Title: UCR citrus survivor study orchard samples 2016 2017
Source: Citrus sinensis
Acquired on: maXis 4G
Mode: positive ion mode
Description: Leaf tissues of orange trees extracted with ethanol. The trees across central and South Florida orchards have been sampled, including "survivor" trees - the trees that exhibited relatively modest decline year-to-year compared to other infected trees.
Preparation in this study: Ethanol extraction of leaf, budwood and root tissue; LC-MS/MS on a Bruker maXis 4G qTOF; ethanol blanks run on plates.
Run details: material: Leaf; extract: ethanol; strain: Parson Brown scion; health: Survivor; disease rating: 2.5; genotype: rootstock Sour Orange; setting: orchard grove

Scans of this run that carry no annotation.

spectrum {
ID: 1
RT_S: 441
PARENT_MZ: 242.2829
# M/Z	Height
85.1016	84
97.9898	29
131.0497	27
132.9610	23
156.0529	37
173.0550	21
178.9078	23
183.1442	37
195.9734	30
199.9711	35
209.9348	50
221.0293	25
229.1231	33
231.9277	23
232.7584	35
239.9373	18
242.2845	1000
}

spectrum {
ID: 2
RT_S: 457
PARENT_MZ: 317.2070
# M/Z	Height
78.9692	74
106.0344	66
149.0563	428
152.9516	96
198.9586	70
230.9299	70
232.9225	44
250.9442	89
259.1335	114
291.8829	85
315.0814	55
317.2102	1000
}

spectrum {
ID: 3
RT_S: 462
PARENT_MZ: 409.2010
# M/Z	Height
153.0197	401
173.0612	118
179.0783	118
190.9424	118
201.1259	177
218.9593	397
227.0699	131
232.9344	215
234.9277	139
241.9365	122
249.0458	110
255.0605	114
269.9151	118
286.8147	127
327.8635	118
330.8379	131
335.1291	354
336.1375	152
350.8900	122
353.1363	1000
354.1389	291
359.8880	219
368.8888	135
370.8853	152
378.8503	127
388.8350	114
388.8953	173
409.2062	599
}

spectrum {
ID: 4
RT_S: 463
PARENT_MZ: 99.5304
# M/Z	Height
80.0351	631
96.0062	1000
}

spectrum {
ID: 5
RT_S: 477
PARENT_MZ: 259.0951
# M/Z	Height
134.9942	78
138.0043	64
159.0434	88
177.0513	66
189.0542	64
198.0766	66
198.9177	33
203.0285	71
212.9169	55
217.0544	69
229.0479	313
229.9561	55
230.9281	38
231.1007	38
234.9377	178
235.9453	83
236.9469	78
237.0288	66
241.0861	36
241.1278	66
243.0753	83
248.9148	85
249.9393	76
252.8915	57
252.9492	254
253.9461	66
257.0727	36
259.0988	1000
}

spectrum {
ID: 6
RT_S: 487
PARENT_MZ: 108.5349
# M/Z	Height
85.0042	145
87.0015	89
98.5111	1000
99.5087	149
101.2166	145
105.5309	128
}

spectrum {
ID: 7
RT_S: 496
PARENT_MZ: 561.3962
# M/Z	Height
89.0618	79
157.0679	57
235.1514	94
280.9055	60
335.8192	79
366.9665	65
369.1348	84
416.7486	67
449.7790	60
458.7769	65
462.2000	60
463.8257	57
474.8157	94
480.3144	60
488.1440	60
491.1890	69
494.0135	69
500.8154	79
502.4602	129
503.3334	57
511.3909	57
517.9324	60
530.4604	72
535.5184	67
557.2419	72
558.3494	107
559.2457	74
561.3964	1000
}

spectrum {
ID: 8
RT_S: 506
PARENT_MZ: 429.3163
# M/Z	Height
90.9630	60
240.9307	60
263.8796	57
310.9301	57
311.9009	62
320.8927	92
322.8885	62
323.3551	62
325.3782	95
331.8821	65
340.8985	57
342.3915	77
357.8672	57
358.8941	80
359.1318	105
368.8802	62
373.3819	80
376.8098	67
386.3900	80
392.8320	87
394.9467	75
395.3517	80
399.3781	57
400.8712	75
410.2880	72
413.1762	80
427.3203	145
429.3173	1000
}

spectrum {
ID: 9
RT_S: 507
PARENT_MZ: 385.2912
# M/Z	Height
83.0828	85
141.0121	57
246.0425	45
284.1265	39
290.8391	39
308.1654	57
308.9162	65
314.8176	61
316.0477	67
325.8868	51
327.8683	43
331.0825	36
334.9231	53
337.8883	45
339.0265	57
340.3873	47
340.8307	55
345.0417	55
346.9026	63
350.8624	41
351.4000	55
352.8662	81
361.9003	63
364.8051	69
364.8453	53
379.0754	63
381.0834	43
385.2910	1000
}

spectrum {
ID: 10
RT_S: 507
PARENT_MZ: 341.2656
# M/Z	Height
125.0019	94
194.9023	114
198.9612	71
212.8890	94
230.9401	150
248.9373	71
253.8794	83
261.9058	102
267.9496	98
298.8425	94
300.9101	110
301.1273	79
305.8205	79
306.8991	63
308.9035	106
329.8760	79
334.4098	87
339.1025	83
339.2477	114
341.2633	1000
}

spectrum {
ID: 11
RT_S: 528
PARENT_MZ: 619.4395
# M/Z	Height
313.0842	51
368.8839	60
370.9005	90
397.7483	53
413.9725	49
420.8808	51
428.8420	53
431.8536	53
437.8492	53
442.8055	56
445.7747	70
446.8621	60
453.8311	56
480.7797	49
501.4601	62
504.2896	53
504.7760	51
515.2978	53
538.7554	51
544.2524	60
554.7822	60
555.2168	85
556.1758	53
558.7509	62
591.8806	83
593.2417	64
616.3640	60
619.4385	1000
}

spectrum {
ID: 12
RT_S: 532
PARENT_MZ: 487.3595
# M/Z	Height
86.0949	141
185.1675	31
190.9560	38
251.8434	48
288.9178	36
333.0108	41
335.8424	38
350.8976	42
357.2934	36
358.3757	35
366.8662	39
379.2827	32
391.8423	35
406.8549	36
428.8508	45
429.2941	32
439.5192	45
446.8580	41
449.8624	42
462.5115	33
463.3277	32
464.8189	39
471.8444	116
484.8073	54
485.2510	36
485.7777	48
485.8405	137
487.3605	1000
}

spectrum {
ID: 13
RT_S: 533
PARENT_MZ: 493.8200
# M/Z	Height
218.9836	21
252.1490	42
276.1758	23
294.1728	29
297.8501	22
302.9660	25
310.1959	28
311.7077	24
315.0495	23
315.1812	24
319.9126	25
336.6929	21
353.1442	27
364.1930	22
369.3570	25
395.4658	24
397.8598	22
406.8233	24
407.3700	23
412.7744	24
423.7838	22
424.1500	27
425.8326	32
445.3479	25
452.1614	22
470.4647	27
470.8153	22
493.8205	1000
}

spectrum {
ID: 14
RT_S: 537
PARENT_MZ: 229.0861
# M/Z	Height
121.9688	50
128.9497	93
142.0675	60
145.1020	50
150.9790	96
153.0943	136
159.0447	66
170.0034	93
171.0807	66
175.0405	173
176.0386	179
186.9525	80
188.0424	66
191.9339	90
200.0189	106
202.9408	80
204.8931	43
205.0643	123
209.9574	113
212.0643	156
213.0586	329
214.0538	130
222.1481	73
229.0863	1000
}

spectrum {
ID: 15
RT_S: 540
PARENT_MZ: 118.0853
# M/Z	Height
116.9690	64
117.0666	107
117.9803	40
118.0857	1000
}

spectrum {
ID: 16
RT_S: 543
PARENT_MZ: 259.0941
# M/Z	Height
97.1008	102
135.0402	91
159.0406	91
171.0825	98
188.0365	80
189.0560	182
198.9141	76
198.9319	65
199.0703	62
200.0453	91
203.0754	69
205.0508	91
212.9181	138
215.0267	153
217.0546	309
219.9344	131
228.9301	65
229.0448	69
234.8895	113
235.9159	73
235.9376	142
235.9839	91
244.9310	298
252.9499	327
253.9502	185
254.9540	120
255.9254	76
259.0970	1000
}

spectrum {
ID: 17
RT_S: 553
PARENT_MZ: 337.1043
# M/Z	Height
99.0445	83
134.9859	121
182.8914	95
254.9541	42
260.1002	91
268.2989	95
292.3087	99
296.8970	76
299.9060	95
301.2660	99
303.1076	95
306.8726	95
308.9131	102
310.9088	80
313.1202	80
314.9131	106
329.9711	80
330.8878	87
333.0021	87
334.0763	76
335.1585	76
337.1025	1000
}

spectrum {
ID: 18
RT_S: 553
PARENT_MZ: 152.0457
# M/Z	Height
121.0562	91
146.0237	116
152.0464	1000
}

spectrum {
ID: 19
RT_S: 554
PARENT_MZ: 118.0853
# M/Z	Height
116.9700	185
117.9560	47
118.0563	67
118.0854	1000
}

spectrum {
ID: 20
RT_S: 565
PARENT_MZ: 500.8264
# M/Z	Height
261.8750	11
275.1630	27
297.1567	10
311.1974	14
317.2046	25
317.7019	17
322.1915	11
323.7333	11
324.8025	13
331.2190	11
345.7336	17
367.0714	16
373.7429	23
374.2399	27
378.7423	13
387.7407	14
390.8456	10
402.2696	11
420.8261	20
423.8464	11
430.2959	25
436.2943	12
444.2913	27
459.1935	11
478.6654	11
486.8190	15
491.8195	17
500.8285	1000
}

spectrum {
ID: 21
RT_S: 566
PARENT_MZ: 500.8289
# M/Z	Height
111.8543	15
230.1283	13
236.1309	13
237.1471	15
250.1601	22
260.1486	13
270.1651	32
294.1752	13
295.1940	14
297.6939	31
308.1973	25
308.6884	16
317.2061	38
317.6954	18
318.1658	14
345.7324	12
359.2375	13
373.7423	13
374.2441	13
378.7398	21
401.7766	18
413.2967	13
430.2857	21
430.8013	16
438.7996	16
446.9798	13
493.3451	16
500.8284	1000
}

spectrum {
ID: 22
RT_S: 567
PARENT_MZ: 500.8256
# M/Z	Height
191.1513	17
231.1253	19
238.9467	21
252.0714	16
255.1465	19
275.7953	19
289.1956	19
309.9077	19
317.2068	20
323.8536	30
326.2101	17
336.8884	23
336.9502	17
341.8898	18
350.2225	23
373.7397	28
380.2363	17
387.7565	19
390.8569	17
428.7851	18
432.3144	18
435.2635	19
443.2844	18
457.3571	21
476.4099	19
486.8313	41
491.8239	38
500.8285	1000
}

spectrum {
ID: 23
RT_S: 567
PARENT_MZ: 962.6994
# M/Z	Height
227.1724	146
239.1729	162
284.1953	457
295.2375	136
340.2539	298
352.2525	127
369.2821	117
397.2793	114
398.2857	159
418.9220	143
454.3349	146
465.3425	209
482.3784	219
510.3613	219
538.4249	178
566.4097	165
578.4130	111
583.7586	127
595.0623	108
623.4372	143
736.4576	102
736.5253	365
737.5382	352
804.5803	152
821.6275	136
849.6004	213
959.9587	159
962.6947	1000
}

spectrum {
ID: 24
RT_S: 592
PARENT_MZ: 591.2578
# M/Z	Height
80.9501	48
272.9396	36
283.8998	38
325.2473	41
386.8593	41
417.1915	38
443.2100	51
446.1990	42
446.2417	45
459.2182	57
461.2293	128
474.2216	40
475.2443	42
487.2490	157
488.2446	70
489.3321	46
493.7961	38
504.2480	41
505.2151	59
517.2816	44
528.9410	67
529.9999	59
531.2397	100
532.2354	46
533.2624	234
534.2703	96
565.7409	53
591.2568	1000
}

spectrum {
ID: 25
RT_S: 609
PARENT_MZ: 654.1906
# M/Z	Height
228.9163	71
360.8494	59
451.0851	63
477.3922	59
491.1275	63
492.1093	182
493.1052	82
494.1504	494
495.1514	167
496.1414	119
505.1252	71
506.1119	157
507.1333	136
508.1194	119
518.2665	77
520.1259	113
520.8119	67
521.1334	274
523.1383	172
544.4034	67
551.2388	67
594.1678	1000
595.1691	521
596.1673	477
597.1761	121
599.7228	63
637.8895	67
654.1921	791
}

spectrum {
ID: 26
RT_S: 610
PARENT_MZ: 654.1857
# M/Z	Height
177.1097	55
240.1216	48
380.8536	50
395.8298	55
422.9717	53
458.8310	63
475.7993	72
479.1281	55
492.1004	72
492.1427	64
494.1566	411
495.0934	63
495.1512	166
496.1557	50
506.1210	85
510.1307	60
520.1240	98
521.1423	108
522.1431	66
523.1324	58
544.2085	55
594.0839	92
594.1667	1000
594.4733	55
595.1283	56
595.1707	262
596.1608	324
654.1894	451
}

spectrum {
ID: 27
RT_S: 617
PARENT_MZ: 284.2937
# M/Z	Height
136.9487	64
210.8862	55
213.1155	91
216.9242	55
220.8596	79
232.8637	70
233.8862	61
243.8747	76
257.8756	79
261.8922	137
266.1061	49
269.8894	85
279.9079	64
280.9354	73
282.0544	70
284.2954	1000
}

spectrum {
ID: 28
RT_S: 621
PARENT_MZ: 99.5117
# M/Z	Height
87.0032	755
87.0257	378
88.0221	1000
97.0086	511
97.0265	711
98.0069	867
}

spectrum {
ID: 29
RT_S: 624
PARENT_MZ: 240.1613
# M/Z	Height
84.9538	73
95.0841	166
97.1016	105
109.0993	85
111.1133	73
130.9993	368
131.0482	113
149.0108	231
151.1443	101
163.0825	194
166.9834	73
167.0203	202
171.9465	134
174.8998	85
185.0327	239
197.1078	57
208.1337	247
210.9228	77
211.9657	130
211.9879	154
217.1457	316
218.1009	81
226.1100	101
226.1470	1000
227.1547	85
233.9386	85
}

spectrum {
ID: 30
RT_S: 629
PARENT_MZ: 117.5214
# M/Z	Height
76.9322	613
96.0824	1000
}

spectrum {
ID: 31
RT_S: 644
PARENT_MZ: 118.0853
# M/Z	Height
94.9430	169
95.0108	97
118.0826	1000
}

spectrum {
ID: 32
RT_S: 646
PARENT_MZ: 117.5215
# M/Z	Height
75.9337	594
76.9310	438
77.9396	438
93.0277	1000
104.9406	531
}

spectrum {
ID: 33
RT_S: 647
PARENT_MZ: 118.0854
# M/Z	Height
94.9417	30
118.0853	1000
}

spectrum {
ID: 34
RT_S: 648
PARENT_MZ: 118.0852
# M/Z	Height
94.9442	156
118.0850	1000
}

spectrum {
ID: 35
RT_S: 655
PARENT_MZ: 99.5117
# M/Z	Height
79.0205	379
88.0056	695
88.0213	295
97.0078	1000
}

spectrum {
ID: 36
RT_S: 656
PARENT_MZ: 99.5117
# M/Z	Height
88.0028	277
88.0204	330
89.0280	357
97.0082	1000
}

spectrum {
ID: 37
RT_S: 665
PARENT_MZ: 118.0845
# M/Z	Height
76.9290	20
78.9224	18
93.9547	40
106.0206	40
118.0846	1000
}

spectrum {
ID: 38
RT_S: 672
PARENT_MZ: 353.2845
# M/Z	Height
76.0193	104
93.0350	184
99.0587	97
107.0842	94
114.0723	76
117.0705	299
131.0867	201
133.9675	73
146.1000	80
205.0739	101
207.1743	76
209.1720	87
220.9773	76
262.2287	87
308.9648	90
311.2757	83
313.2848	94
314.3012	101
315.0766	62
317.1896	80
319.8755	59
321.9035	66
331.2456	62
331.3031	1000
332.3027	66
351.1834	104
351.2131	73
353.2850	375
}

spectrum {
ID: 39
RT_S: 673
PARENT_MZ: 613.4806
# M/Z	Height
95.0889	63
109.0828	68
109.0966	73
159.1150	109
160.1194	87
162.9131	70
189.1339	58
202.9993	80
211.1481	68
213.1587	58
229.0870	63
246.2340	68
261.2183	231
281.0771	80
282.8329	66
344.2732	63
347.2184	68
374.2747	63
398.7372	73
447.3181	90
506.3868	61
508.7296	61
519.7344	73
533.9143	92
571.7130	70
595.4804	61
596.4768	102
613.4835	1000
}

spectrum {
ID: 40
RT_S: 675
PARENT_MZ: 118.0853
# M/Z	Height
94.9448	100
118.0854	1000
}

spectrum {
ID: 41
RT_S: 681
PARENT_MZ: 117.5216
# M/Z	Height
92.9445	1000
}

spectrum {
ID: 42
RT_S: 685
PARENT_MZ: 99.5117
# M/Z	Height
88.0026	618
88.5060	185
97.0084	1000
98.0062	140
99.5109	917
}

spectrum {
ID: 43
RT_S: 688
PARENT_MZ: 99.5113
# M/Z	Height
88.0026	393
89.2168	103
90.5065	159
91.1741	214
97.0116	1000
97.0283	221
97.5064	172
99.5117	848
}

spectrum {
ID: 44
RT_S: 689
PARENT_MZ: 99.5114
# M/Z	Height
88.0245	116
92.9648	82
97.0078	1000
}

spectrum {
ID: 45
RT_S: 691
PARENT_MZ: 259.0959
# M/Z	Height
90.9763	101
105.0710	80
117.9609	97
176.8525	105
177.0543	51
189.0601	105
189.8734	93
191.0261	143
203.0630	72
212.8803	101
217.0562	68
228.8955	80
229.0478	80
234.8679	80
235.7608	84
235.8958	97
237.8957	118
253.9076	295
254.9049	72
256.8923	93
259.0986	1000
}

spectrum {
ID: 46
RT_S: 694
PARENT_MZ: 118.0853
# M/Z	Height
114.9556	22
118.0852	1000
}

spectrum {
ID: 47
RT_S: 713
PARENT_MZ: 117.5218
# M/Z	Height
76.9218	500
94.9427	1000
}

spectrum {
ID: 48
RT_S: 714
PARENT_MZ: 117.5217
# M/Z	Height
76.9203	560
76.9337	720
104.9312	1000
}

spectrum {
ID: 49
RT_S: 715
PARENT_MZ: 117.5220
# M/Z	Height
92.9494	1000
93.9426	652
94.9410	478
115.9589	1000
}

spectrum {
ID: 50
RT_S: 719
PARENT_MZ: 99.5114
# M/Z	Height
88.0033	1000
97.0089	834
98.0073	460
}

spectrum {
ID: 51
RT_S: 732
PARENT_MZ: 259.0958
# M/Z	Height
95.0596	96
116.9672	100
137.9647	62
163.0947	112
189.0550	96
193.9620	75
200.0478	75
202.0296	62
210.8688	46
217.0880	75
218.9345	58
227.0499	196
229.0499	96
231.8980	62
233.9006	317
235.8872	117
242.2439	62
243.0667	229
247.2279	50
252.8916	75
254.9042	100
259.0967	1000
}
